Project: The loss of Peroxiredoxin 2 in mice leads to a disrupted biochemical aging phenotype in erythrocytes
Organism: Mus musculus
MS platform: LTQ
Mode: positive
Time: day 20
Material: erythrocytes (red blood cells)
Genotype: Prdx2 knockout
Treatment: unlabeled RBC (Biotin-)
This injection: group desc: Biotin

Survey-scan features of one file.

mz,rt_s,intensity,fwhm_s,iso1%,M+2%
540.3,334,2.9e4,10,-,-
667.7,335,4.1e4,2,-,-
905.0,335,2.3e4,2,-,-
276.1,335,2.1e4,2,-,-
162.0,335,2.0e4,5,-,-
878.7,335,1.7e4,6,-,-
642.1,335,1.6e4,3,-,-
192.1,335,1.4e4,10,-,-
214.1,335,1.4e4,14,-,-
694.3,335,7.6e4,3,56,-
670.6,335,2.6e4,2,-,-
796.3,335,2.2e4,5,-,-
344.3,335,2.1e4,3,-,-
819.7,335,1.9e4,3,-,-
233.3,335,1.8e4,5,-,-
728.5,336,4.5e4,4,-,-
825.2,336,3.0e4,2,-,-
745.5,336,2.9e4,10,-,-
783.6,336,2.1e4,3,-,-
240.2,336,1.7e4,3,-,-
281.3,336,1.7e4,4,-,-
221.1,336,1.5e4,5,-,-
650.4,336,8.3e4,2,-,-
730.3,336,2.9e4,6,-,-
795.6,336,2.5e4,1,-,-
662.5,336,1.6e4,2,-,-
789.6,336,1.4e4,5,-,-
412.7,336,3.3e4,2,-,-
740.9,336,2.3e4,3,-,-
435.9,336,2.1e4,3,-,-
232.2,336,1.9e4,5,-,-
226.2,336,1.3e4,3,-,-
379.2,336,1.2e4,2,-,-
517.3,336,1.2e4,2,-,-
714.6,337,2.0e4,3,-,-
803.5,337,1.9e4,3,-,-
235.1,337,1.8e4,4,-,-
529.4,337,1.7e4,5,-,-
132.3,337,1.7e4,9,-,-
844.6,337,1.5e4,2,58,-
630.4,337,1.2e4,3,-,-
252.1,337,1.1e4,3,-,-
826.6,337,7.6e4,2,-,-
805.7,337,4.9e4,3,-,-
724.8,337,4.3e4,2,-,-
447.2,337,3.1e4,2,-,-
841.3,337,1.9e4,3,-,-
673.3,337,1.2e4,2,-,-
864.9,337,1.2e4,3,-,-
404.1,338,5.0e4,2,42,-
893.8,338,4.2e4,2,-,-
730.7,338,2.7e4,3,-,-
780.8,338,2.5e4,4,-,-
726.5,338,6.8e4,6,42,-
890.2,338,5.2e4,3,-,-
715.8,338,2.4e4,4,-,-
777.4,338,1.6e4,3,-,-
228.1,338,1.4e4,5,-,-
663.7,338,1.4e4,3,-,-
723.6,338,7.0e4,5,-,-
539.6,338,4.3e4,3,-,-
512.1,338,3.8e4,3,-,-
503.3,338,3.6e4,2,-,-
541.5,338,3.5e4,2,-,-
760.0,338,3.0e4,5,-,-
693.3,338,2.6e4,3,-,-
487.4,338,2.5e4,2,-,-
568.1,338,2.4e4,5,-,-
543.4,338,1.9e4,6,-,-
287.1,338,1.9e4,6,-,-
526.3,338,1.7e4,3,-,-
865.8,338,1.6e4,3,-,-
713.7,338,1.4e4,2,-,-
415.5,338,1.1e4,3,-,-
731.4,339,7.6e4,5,-,-
891.9,339,5.6e4,3,-,-
532.2,339,3.7e4,3,-,-
468.2,339,2.9e4,5,-,-
193.1,339,2.2e4,6,-,-
882.6,339,1.7e4,3,-,-
256.3,339,3.3e4,2,-,-
443.3,339,3.0e4,3,-,-
527.2,339,1.5e4,2,-,-
644.1,339,1.4e4,7,-,-
219.1,339,1.2e4,8,-,-
138.1,339,1.2e4,4,-,-
234.1,339,5.3e4,4,-,-
164.2,339,5.2e4,4,-,-
337.8,339,4.5e4,3,-,-
412.7,339,3.5e4,4,-,-
350.3,339,3.3e4,3,-,-
170.1,339,2.3e4,12,-,-
231.1,339,1.7e4,4,-,-
903.5,339,1.1e4,3,-,-
313.2,340,4.4e4,2,-,-
335.3,340,3.9e4,3,-,-
450.1,340,3.6e4,4,-,-
306.3,340,2.9e4,4,-,-
666.2,340,1.7e4,3,-,-
797.3,340,1.6e4,6,-,-
241.2,340,1.3e4,5,-,-
329.3,340,6.3e4,4,-,-
647.4,340,6.1e4,3,-,-
492.1,340,4.1e4,4,47,-
449.4,340,3.8e4,4,-,-
824.3,340,3.4e4,7,-,-
378.4,340,3.4e4,2,-,-
327.3,340,3.4e4,3,-,-
304.2,340,3.4e4,3,-,-
362.2,340,3.2e4,4,-,-
479.0,340,3.1e4,2,-,-
172.3,340,3.1e4,5,-,-
273.2,340,3.0e4,3,-,-
678.4,340,3.0e4,2,-,-
176.1,340,2.4e4,4,-,-
311.4,340,2.1e4,3,-,-
485.3,340,2.0e4,5,-,-
673.1,340,2.0e4,3,-,-
546.4,340,1.9e4,4,-,-
905.0,340,1.9e4,4,-,-
174.0,340,1.8e4,4,-,-
665.4,340,1.7e4,4,-,-
719.8,340,1.6e4,3,-,-
248.1,340,1.6e4,5,-,-
936.5,340,1.5e4,4,-,-
504.4,340,1.4e4,4,-,-
901.5,340,1.4e4,3,-,-
276.2,340,1.3e4,10,-,-
557.4,340,1.2e4,4,-,-
478.0,341,5.6e4,3,-,-
282.2,341,5.4e4,4,-,-
246.1,341,4.9e4,6,-,-
723.3,341,4.0e4,3,-,-
876.6,341,3.3e4,5,-,-
818.7,341,3.2e4,3,-,-
872.2,341,2.9e4,2,71,-
679.5,341,2.8e4,3,-,-
491.5,341,2.6e4,3,-,-
283.2,341,2.2e4,6,-,-
864.9,341,2.1e4,3,-,-
494.2,341,2.1e4,2,-,-
403.4,341,2.1e4,4,-,-
746.3,341,2.0e4,4,-,-
425.2,341,2.0e4,2,-,-
852.5,341,2.0e4,8,-,-
902.6,341,1.9e4,4,-,-
380.4,341,1.9e4,4,-,-
216.2,341,1.9e4,20,-,-
236.0,341,1.9e4,4,-,-
599.9,341,1.6e4,3,-,-
295.3,341,1.6e4,7,-,-
404.4,341,1.4e4,3,-,-
859.5,341,1.3e4,6,-,-
356.2,341,8.1e4,4,-,-
805.3,341,6.8e4,2,-,-
648.0,341,5.5e4,5,-,-
698.3,341,4.6e4,2,-,-
361.3,341,4.4e4,3,-,-
357.2,341,4.3e4,2,-,-
489.6,341,3.8e4,3,-,-
856.5,341,3.7e4,5,65,-
375.5,341,3.5e4,3,-,-
434.4,341,3.5e4,8,-,-
743.7,341,3.3e4,5,-,-
877.7,341,3.2e4,4,-,-
455.1,341,3.0e4,3,-,-
748.1,341,3.0e4,3,63,-
299.2,341,3.0e4,4,-,-
874.6,341,2.8e4,5,-,-
722.4,341,2.7e4,5,-,-
347.4,341,2.6e4,6,-,-
319.3,341,2.5e4,6,-,-
610.2,341,2.3e4,6,-,-
243.3,341,2.1e4,5,-,-
860.6,341,2.1e4,4,-,-
585.3,341,2.0e4,2,-,-
379.5,341,2.0e4,6,-,-
495.4,341,1.8e4,8,-,-
153.1,341,1.7e4,5,-,-
614.3,341,1.7e4,3,-,-
221.1,341,1.6e4,3,-,-
508.4,341,1.5e4,5,-,-
778.8,341,1.4e4,3,-,-
488.3,341,1.2e4,6,-,-
430.1,341,1.2e4,3,-,-
418.5,341,8.2e4,3,-,-
888.1,341,7.4e4,3,66,-
204.2,341,6.5e4,23,-,-
435.5,341,6.3e4,4,41,-
368.3,341,5.3e4,8,-,-
646.3,341,3.4e4,4,-,-
872.6,341,3.4e4,4,74,-
373.3,341,3.1e4,6,-,-
372.3,341,2.7e4,5,-,-
770.4,341,2.7e4,4,-,-
846.5,341,2.1e4,2,-,-
405.5,341,2.0e4,3,-,-
700.3,341,1.9e4,2,-,-
328.2,341,1.9e4,9,-,-
365.2,341,1.8e4,3,-,-
